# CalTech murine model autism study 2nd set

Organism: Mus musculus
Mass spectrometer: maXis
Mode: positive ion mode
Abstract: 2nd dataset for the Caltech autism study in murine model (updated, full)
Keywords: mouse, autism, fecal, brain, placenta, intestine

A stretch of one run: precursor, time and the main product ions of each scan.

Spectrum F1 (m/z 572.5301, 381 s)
# Major, over 10%
547.0284,527.5138,527.0155,526.5058,478.9628,324.9493,321.0542,256.1853,242.9737,214.9332

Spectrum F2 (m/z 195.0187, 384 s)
# Major, over 10%
185.0272,171.0950,166.0577,158.0130,153.0119,152.9470,149.0130,135.0354,134.0312,121.0324

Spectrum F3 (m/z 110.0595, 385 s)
# Major, over 10%
110.0631,105.0057,99.9451,99.0127,96.0075,95.0300,93.0208,87.0269,87.0008,75.0082

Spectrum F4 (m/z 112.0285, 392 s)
# Major, over 10%
112.0285,99.0200,93.0215
# Minor, up to 10%
100.0223,97.0257,90.0134,84.0162,83.0474,79.0182,75.0103

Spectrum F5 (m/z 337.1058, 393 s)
# Major, over 10%
337.1072,207.0247
# Minor, up to 10%
278.0384,254.9492,244.9986,244.0028,222.9939,208.9268,170.0202,133.0827

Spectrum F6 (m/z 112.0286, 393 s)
# Major, over 10%
112.0295,99.0201,93.0200
# Minor, up to 10%
102.0263,97.0307,97.0086,91.0261,90.0158,79.0219

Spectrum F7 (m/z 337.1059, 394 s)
# Major, over 10%
337.1030,285.1086,263.0077,219.9958,195.0216,169.0174,131.0009
# Minor, up to 10%
335.1277,261.0220,173.0523

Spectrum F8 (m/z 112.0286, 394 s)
# Major, over 10%
112.0287,99.0202,93.0207,90.0154
# Minor, up to 10%
102.0297,97.0280,97.0096,85.0883,79.0170,75.0110

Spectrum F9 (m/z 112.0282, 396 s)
# Major, over 10%
112.0276,99.0205,93.0195,84.0142
# Minor, up to 10%
107.0139,106.0162,100.0113,97.0255,90.0167,88.0237

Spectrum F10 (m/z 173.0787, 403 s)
# Major, over 10%
173.0795,150.0158,132.0028,131.9754,82.0277
# Minor, up to 10%
150.9954,149.9813,149.9363,146.9942

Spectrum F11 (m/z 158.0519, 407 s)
# Major, over 10%
121.0295,115.0406,112.0290,99.0199
# Minor, up to 10%
135.0430,126.0549,124.9670,121.0047,120.8909,90.9768

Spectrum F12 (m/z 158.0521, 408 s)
# Major, over 10%
147.0348,135.0292,123.0285,120.0271,113.0324,112.0259,99.0105
# Minor, up to 10%
148.0357,133.9775,115.9695

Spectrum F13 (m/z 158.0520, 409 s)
# Major, over 10%
121.0332,112.0287,90.0173,77.0382
# Minor, up to 10%
127.0434,99.0229,93.0198

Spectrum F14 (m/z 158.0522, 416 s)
# Major, over 10%
132.0255,128.9874,125.0089,116.9638,112.0294,103.0211
# Minor, up to 10%
135.9636,121.0324,115.9804

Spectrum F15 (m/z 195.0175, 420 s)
# Major, over 10%
186.0343,185.0067,176.9833,173.0512,170.9252,149.0089,136.0489,135.0434,134.9202,131.0059

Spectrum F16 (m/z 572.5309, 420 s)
# Major, over 10%
527.0281,526.6184,526.5050,515.0519,447.7801,349.0072,236.9562,228.9152,167.0286,149.0132

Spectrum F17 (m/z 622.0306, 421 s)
# Major, over 10%
622.0295
# Minor, up to 10%
540.0024,477.9890,455.9850,399.9388,393.9721,309.9567,290.9232,287.9523,232.9201

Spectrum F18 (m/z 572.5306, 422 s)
# Major, over 10%
536.0228,528.5286,527.0187,526.5081,477.8803,359.1687,327.1269,317.9556,292.9355,149.0162

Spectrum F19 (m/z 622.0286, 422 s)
# Major, over 10%
622.0302,540.0076
# Minor, up to 10%
477.9878,476.0135,456.0059,351.9537,289.9441,274.9391,269.9385,243.9415

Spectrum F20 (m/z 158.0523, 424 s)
# Major, over 10%
121.0334,112.0282
# Minor, up to 10%
140.0034,135.9491,131.9763,123.0793,99.0234

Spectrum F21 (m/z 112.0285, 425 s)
# Major, over 10%
112.0288,93.0193
# Minor, up to 10%
108.0250,103.0240,102.0219,98.0075,95.0207,91.0282,88.0218,79.0170

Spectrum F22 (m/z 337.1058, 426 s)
# Major, over 10%
337.1048
# Minor, up to 10%
335.2280,297.3230,293.0406,281.0195,264.9123,262.9679,236.1640,201.0076,194.9610

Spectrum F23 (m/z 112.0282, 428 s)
# Major, over 10%
112.0283,93.0188,84.0142
# Minor, up to 10%
109.0329,103.0218,99.0265,99.0131,98.0058,97.0096,75.0102

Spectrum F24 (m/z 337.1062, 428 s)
# Major, over 10%
337.1047,316.8644,263.0087
# Minor, up to 10%
335.2261,261.9836,245.0305,212.9804,206.9431,149.0116,131.0009

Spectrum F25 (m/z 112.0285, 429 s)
# Major, over 10%
112.0284,99.0222,93.0197
# Minor, up to 10%
107.0121,106.0204,98.0083,97.0274,97.0074,89.9957,84.0139

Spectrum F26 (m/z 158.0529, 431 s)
# Major, over 10%
147.0290,121.0338,121.0141,113.9576,112.0291
# Minor, up to 10%
141.1278,104.9785

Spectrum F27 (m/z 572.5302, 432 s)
# Major, over 10%
536.1754,527.4987,526.5051,451.8660,423.4557,357.0240,250.9399,246.9487,174.9715,149.0112

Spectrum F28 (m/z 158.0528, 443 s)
# Major, over 10%
121.0343,112.0280,90.0123
# Minor, up to 10%
133.9712,121.0158,115.9638,113.9654,97.9910

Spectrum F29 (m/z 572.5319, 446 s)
# Major, over 10%
547.0321,526.9991,526.5114,477.0993,439.5219,426.1844,425.9840,410.9100,364.9059,245.0318

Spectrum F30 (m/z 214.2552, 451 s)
# Major, over 10%
214.2538,195.0229,192.9952,174.9971,169.0426,167.0247,149.0123,121.0387
# Minor, up to 10%
197.0170,179.0566

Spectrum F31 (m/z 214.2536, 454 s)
# Major, over 10%
214.2554,190.0643,185.0275,170.0394,148.0666,142.0210,125.9888,125.0150,84.9605
# Minor, up to 10%
151.9324

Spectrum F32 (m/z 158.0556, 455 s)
# Major, over 10%
135.9475,121.0355,112.0292,99.0185
# Minor, up to 10%
115.0386,97.9913

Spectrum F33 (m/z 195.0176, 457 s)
# Major, over 10%
173.1372,172.0256,170.9677,167.0218,161.0685,152.9070,149.0135,135.0461,133.0848,131.0038

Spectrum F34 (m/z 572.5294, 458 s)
# Major, over 10%
535.8688,526.5110,441.7424,380.8515,346.0579,338.0309,253.9782,232.0271,149.0131,131.0021

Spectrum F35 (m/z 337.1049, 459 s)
# Major, over 10%
337.1048,263.0015,188.0007,131.0003
# Minor, up to 10%
335.2117,325.1493,261.2324,257.1501,221.8312,194.0244

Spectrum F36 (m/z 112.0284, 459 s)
# Major, over 10%
112.0292,99.0211,93.0213,84.0105
# Minor, up to 10%
106.0154,103.0207,100.0338,98.0058,97.0158,90.0154

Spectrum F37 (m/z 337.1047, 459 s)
# Major, over 10%
337.1098,319.2713,265.1808,258.9176,247.1045,224.0549,177.0025,149.0150
# Minor, up to 10%
273.1889,125.0167

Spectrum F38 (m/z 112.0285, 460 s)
# Major, over 10%
112.0287,99.0207,93.0196
# Minor, up to 10%
102.0258,97.0278,97.0115,90.0151,84.0125,79.9959,75.0088

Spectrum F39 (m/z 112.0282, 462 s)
# Major, over 10%
112.0285,99.0224,93.0210,90.0182,88.0235
# Minor, up to 10%
103.0248,97.0267,97.0071,87.9948,84.0488

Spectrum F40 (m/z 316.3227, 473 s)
# Major, over 10%
316.3216,149.0578
# Minor, up to 10%
298.3087,295.9122,290.9886,224.9389,210.0121,185.1361,160.9716,130.9948

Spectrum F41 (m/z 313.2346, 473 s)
# Major, over 10%
313.2321,279.2382,256.9298,239.0481,239.0008,238.8622,203.0018,150.9897,149.0600,149.0142

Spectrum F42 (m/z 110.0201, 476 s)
# Major, over 10%
108.0101,106.0229,101.9892,99.0121,98.0128,96.0092,95.0123,88.0019,87.0058

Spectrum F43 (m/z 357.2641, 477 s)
# Major, over 10%
357.2605,333.3017,315.1572,280.1520,263.0498,254.8135,224.9855,217.1197,192.9300,148.9435

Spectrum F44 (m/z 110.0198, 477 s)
# Major, over 10%
106.0163,105.0128,104.0327,99.0138,96.0083,93.0198,87.0035,82.9952,78.0004

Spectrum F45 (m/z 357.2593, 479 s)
# Major, over 10%
357.2647,355.2885,340.6770,301.2168,292.1130,288.9283,263.0468,215.9619,209.9637
# Minor, up to 10%
257.0269

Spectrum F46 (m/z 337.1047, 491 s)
# Major, over 10%
337.1053,289.2212,263.0046,242.9925,193.0217
# Minor, up to 10%
305.7528,300.2460,227.9846,223.0266,166.9743

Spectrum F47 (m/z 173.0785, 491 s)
# Major, over 10%
173.0769,150.0135,132.8885,115.0363
# Minor, up to 10%
167.9573,167.0202,155.9747,150.9956,86.0938,83.0179

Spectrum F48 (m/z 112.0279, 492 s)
# Major, over 10%
112.0284,109.0183,99.0206,93.0199
# Minor, up to 10%
107.0129,101.0111,97.0089,90.0147,89.0008,75.0077

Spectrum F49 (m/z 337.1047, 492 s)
# Major, over 10%
337.1039,335.1336,293.0974,282.8920,259.0167,249.1437,99.9792
# Minor, up to 10%
279.0721,234.0627,169.0135

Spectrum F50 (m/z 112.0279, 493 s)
# Major, over 10%
112.0275,93.0202
# Minor, up to 10%
109.0196,106.0143,99.0226,97.0088,90.0112,88.0244,88.0043,84.0162

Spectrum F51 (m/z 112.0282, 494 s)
# Major, over 10%
112.0278,98.0095,93.0195,84.0145
# Minor, up to 10%
99.0178,97.0101,89.0029,88.0238,88.0042,79.0210

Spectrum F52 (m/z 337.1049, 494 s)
# Major, over 10%
337.1050
# Minor, up to 10%
297.9823,297.1170,269.0883,263.9762,263.0736,263.0121,244.8981,180.0783,153.1491

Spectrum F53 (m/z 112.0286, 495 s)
# Major, over 10%
112.0289,99.0202,93.0188,84.0142
# Minor, up to 10%
109.0153,103.0200,97.0084,90.0165,88.0248,88.0081

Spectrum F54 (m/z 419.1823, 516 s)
# Major, over 10%
419.1841,252.0942,211.0173
# Minor, up to 10%
299.9433,298.8817,289.1080,184.8842,179.9790,162.9798,149.0164

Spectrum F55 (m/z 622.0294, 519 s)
# Major, over 10%
622.0299,475.9956
# Minor, up to 10%
558.0132,540.0102,477.9920,415.9681,413.9768,331.9582,267.9426,245.9330

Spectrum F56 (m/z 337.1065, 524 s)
# Major, over 10%
337.1045,274.9920,236.9665,234.9603,213.0039,179.0844,169.0148,153.0565,109.1028
# Minor, up to 10%
177.0056

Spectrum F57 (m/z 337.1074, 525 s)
# Major, over 10%
337.1038,283.1508
# Minor, up to 10%
335.1418,319.2191,303.2191,279.2439,254.7969,240.9086,240.0020,137.0551

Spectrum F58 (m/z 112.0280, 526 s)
# Major, over 10%
112.0289,109.0182,107.0124,106.0145,99.0202,98.0076,97.0106,93.0199,90.0147,84.0155

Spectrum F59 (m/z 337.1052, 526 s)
# Major, over 10%
337.1064,315.9850,239.0428,193.9825,189.0113,154.9331,151.0934,151.0092,137.0591,125.0229

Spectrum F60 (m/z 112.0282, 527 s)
# Major, over 10%
112.0283,106.0142,99.0203,97.0091,93.0195
# Minor, up to 10%
107.0110,101.0094,99.0043,98.0086,90.0197
